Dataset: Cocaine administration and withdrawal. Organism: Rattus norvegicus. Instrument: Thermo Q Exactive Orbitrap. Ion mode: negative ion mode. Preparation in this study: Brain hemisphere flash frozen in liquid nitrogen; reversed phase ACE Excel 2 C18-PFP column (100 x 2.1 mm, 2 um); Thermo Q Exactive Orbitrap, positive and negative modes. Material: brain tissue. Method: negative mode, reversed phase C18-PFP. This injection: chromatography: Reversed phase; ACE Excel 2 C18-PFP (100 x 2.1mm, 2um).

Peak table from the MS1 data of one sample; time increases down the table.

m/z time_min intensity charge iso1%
145.0 4.69 1.3e4 - -
424.4 4.70 9.8e3 - -
593.1 4.70 5.6e3 - -
356.8 4.70 2.0e4 - -
364.3 4.71 2.5e4 1 25
167.0 4.71 1.3e4 - -
253.2 4.71 1.0e4 - -
239.1 4.71 7.6e3 - -
651.2 4.71 5.4e3 - -
484.6 4.71 5.3e3 - -
357.2 4.72 2.6e4 1 20
339.2 4.72 1.6e4 - -
488.1 4.72 5.3e3 - -
870.1 4.72 4.9e3 - -
271.2 4.73 1.5e4 1 21
315.2 4.73 1.0e4 1 24
272.8 4.74 1.0e4 - -
395.4 4.74 9.9e3 - -
421.6 4.74 7.4e3 - -
206.9 4.74 5.5e3 - -
301.2 4.74 1.1e4 1 23
193.1 4.77 7.1e3 - -
380.2 4.77 6.1e3 - -
356.3 4.78 2.1e4 - -
303.2 4.78 1.8e4 1 32
425.2 4.78 1.5e4 1 32
401.0 4.78 8.5e3 - -
525.8 4.78 4.9e3 - -
281.2 4.79 9.4e3 - -
227.2 4.80 1.2e4 - -
502.3 4.80 8.8e3 1 43
355.2 4.80 7.5e3 - -
359.3 4.81 3.2e4 1 23
250.8 4.81 1.3e4 - -
348.1 4.81 8.7e3 - -
350.1 4.81 8.3e3 - -
349.1 4.81 5.9e3 - -
505.9 4.82 2.4e4 1 32
209.1 4.82 1.3e4 1 22
317.2 4.82 1.1e4 - -
